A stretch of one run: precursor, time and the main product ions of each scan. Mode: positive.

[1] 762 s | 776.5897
Ion m/z,rel. int.
98.995,12
121.105,15
131.088,23
146.113,10
146.989,13
163.159,12
184.079,59
307.311,17
339.303,12
385.289,100
386.295,21
387.306,38
388.306,15
389.321,11
390.296,10
392.309,39
392.843,12
597.504,11

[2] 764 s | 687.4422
Ion m/z,rel. int.
188.125,10
218.066,22
233.169,16
264.284,13
303.214,12
308.340,10
335.196,10
346.318,10
355.238,12
369.362,11
406.158,10
429.437,11
490.448,13
549.571,11
627.542,13
685.453,16
685.734,11
687.445,100

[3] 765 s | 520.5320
Ion m/z,rel. int.
136.164,6
184.215,4
209.041,4
252.280,12
253.282,5
256.274,8
263.055,5
264.281,100
265.283,18
265.327,5
266.287,9
270.154,4
282.295,20
283.294,4
395.312,4
478.105,4

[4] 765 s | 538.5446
Ion m/z,rel. int.
252.280,10
264.281,100
265.285,17
282.292,16

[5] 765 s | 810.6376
Ion m/z,rel. int.
146.989,13
147.992,4
184.082,100
185.084,8
267.286,4
627.560,6
628.560,5
808.615,4
810.636,10

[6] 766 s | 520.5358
Ion m/z,rel. int.
252.282,10
264.282,100
265.285,15
282.293,12

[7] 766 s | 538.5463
Ion m/z,rel. int.
252.281,11
264.283,100
265.286,18
282.294,15

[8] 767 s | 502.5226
Ion m/z,rel. int.
173.032,9
175.154,10
179.115,8
232.121,9
239.069,11
240.303,10
264.280,100
265.285,13
266.294,9
268.283,9
272.187,8
347.191,10
353.194,8
397.867,14
446.383,10
466.366,9
470.401,11
499.407,8

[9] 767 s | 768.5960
Ion m/z,rel. int.
120.973,13
164.015,22
184.083,100
185.085,8
203.190,9
341.325,11
342.328,6
395.327,7
603.566,12
604.575,6
625.550,13
626.549,12
627.566,43
628.570,16
629.576,9
723.531,12
724.518,7
766.567,13

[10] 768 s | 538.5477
Ion m/z,rel. int.
252.282,14
264.284,100
265.286,23
282.294,19

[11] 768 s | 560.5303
Ion m/z,rel. int.
310.333,1
333.226,2
390.865,1
392.230,2
442.892,1
473.399,2
477.721,2
496.387,2
499.461,1
505.557,1
514.306,1
515.321,1
526.276,1
542.519,1
543.521,1
557.520,2
558.738,2
560.530,100

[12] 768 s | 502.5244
Ion m/z,rel. int.
156.081,8
172.132,11
177.130,6
238.136,7
244.189,6
246.943,7
258.099,8
264.177,9
264.281,100
265.283,19
266.278,8
354.148,8
375.218,7
389.412,7
402.365,8
455.421,8
499.431,7
500.564,6

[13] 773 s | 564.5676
Ion m/z,rel. int.
250.268,12
252.283,12
262.269,100
263.272,20
264.285,57
265.289,15
280.281,19
281.285,6
282.297,18
283.304,6
284.315,4
528.544,4
546.554,6

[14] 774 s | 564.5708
Ion m/z,rel. int.
250.268,12
252.284,16
253.289,7
262.269,59
263.274,23
264.285,100
265.288,28
266.288,4
280.279,9
282.297,22
283.301,7
290.303,8
546.561,7
547.560,4

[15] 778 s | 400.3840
Ion m/z,rel. int.
109.105,7
141.000,8
172.144,8
173.059,7
173.156,7
190.944,10
217.975,9
243.148,10
244.026,9
244.200,12
272.984,7
274.164,7
279.160,9
301.163,10
309.247,9
376.956,7
384.348,10
400.385,100

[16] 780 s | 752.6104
Ion m/z,rel. int.
109.126,12
129.071,16
135.091,14
135.124,19
145.117,13
243.228,15
269.245,26
294.335,14
307.323,25
361.300,100
362.298,40
389.328,28
392.317,38
392.362,17
393.319,25
441.270,18
611.571,14
611.604,32

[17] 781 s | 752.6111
Ion m/z,rel. int.
119.096,10
133.110,13
135.126,17
137.141,9
157.106,15
161.144,11
163.163,10
203.192,22
211.870,12
269.246,30
305.303,11
307.322,23
308.326,12
361.300,100
362.301,23
392.318,28
393.318,12
612.577,10

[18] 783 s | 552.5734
Ion m/z,rel. int.
250.272,10
252.287,17
264.287,100
265.289,22
266.302,5
278.303,32
279.306,9
282.297,15
296.315,7
297.320,4

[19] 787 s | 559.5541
Ion m/z,rel. int.
153.113,10
237.181,5
257.255,6
279.253,5
298.323,6
330.870,6
333.257,5
433.119,5
462.421,5
468.696,6
474.996,6
508.485,8
509.482,5
515.537,5
520.491,6
521.834,5
557.408,7
559.557,100

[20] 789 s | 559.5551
Ion m/z,rel. int.
123.013,3
203.962,2
250.270,2
263.216,2
308.315,2
392.304,3
419.054,2
451.742,4
455.455,2
471.459,3
486.994,2
517.435,2
528.879,3
549.064,2
557.432,3
557.519,4
557.879,2
559.555,100

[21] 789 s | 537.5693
Ion m/z,rel. int.
107.090,10
142.114,10
214.095,9
229.113,8
253.310,9
257.287,8
264.287,53
281.312,18
282.297,100
283.301,15
284.929,8
299.332,26
300.320,9
395.294,8
489.837,11
520.401,10
535.362,34
535.427,9

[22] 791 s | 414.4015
Ion m/z,rel. int.
108.061,10
109.105,9
125.085,13
144.125,11
179.102,9
197.940,9
216.012,11
225.070,8
231.203,12
241.087,8
274.101,9
359.241,11
364.167,8
366.397,13
399.381,11
411.506,8
412.136,9
414.401,100

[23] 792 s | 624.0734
Ion m/z,rel. int.
478.017,5
540.039,13
558.055,5
622.069,100

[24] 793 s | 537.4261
Ion m/z,rel. int.
129.064,16
177.122,14
181.137,13
252.283,25
264.287,48
265.291,22
289.803,13
291.067,15
336.826,18
337.828,19
379.815,15
389.766,13
409.207,12
475.327,12
475.470,11
520.543,14
535.354,48
537.429,100

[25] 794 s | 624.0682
Ion m/z,rel. int.
393.992,5
415.995,4
478.017,7
540.036,13
558.048,9
622.064,100

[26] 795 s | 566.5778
Ion m/z,rel. int.
236.248,14
237.251,4
252.279,17
253.283,7
264.281,100
265.285,27
282.293,21
283.293,6
292.313,22
310.323,7
548.569,7

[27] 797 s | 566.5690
Ion m/z,rel. int.
109.102,7
121.104,6
123.124,6
236.246,42
237.250,9
238.243,6
245.116,7
252.280,11
255.265,7
264.278,100
265.282,23
280.312,6
282.292,15
283.297,7
292.310,23
293.314,7
310.325,9
548.554,8

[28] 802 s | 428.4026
Ion m/z,rel. int.
154.985,3
165.097,5
174.994,3
190.913,3
191.007,4
195.074,3
223.133,3
257.170,3
257.980,4
273.218,3
327.221,3
339.718,3
384.724,3
392.692,4
415.389,3
418.165,3
421.513,3
428.402,100

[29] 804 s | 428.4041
Ion m/z,rel. int.
111.085,8
118.050,8
118.977,10
155.146,9
195.071,8
259.099,9
275.226,7
289.179,11
294.180,10
299.169,9
300.246,11
327.237,8
336.151,7
338.349,8
407.105,11
409.169,9
426.416,11
428.403,100

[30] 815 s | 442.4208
Ion m/z,rel. int.
158.017,13
184.897,12
190.985,11
191.185,16
211.105,11
257.084,15
274.119,11
295.242,16
309.147,10
327.238,26
339.192,11
426.377,11
428.423,16
439.438,13
439.524,16
440.338,24
440.392,13
442.423,100

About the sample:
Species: Homo sapiens
Mass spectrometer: maXis
Study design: Human gastrointestinal mucosal biopsies and stool were profiled by untargeted LC-MS metabolomics. Aqueous and organic extraction fractions were measured separately.
Method: organic extract, maXis
Material: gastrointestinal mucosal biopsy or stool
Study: Human dataset
Keywords: Human, Gastrointestinal tract
Repository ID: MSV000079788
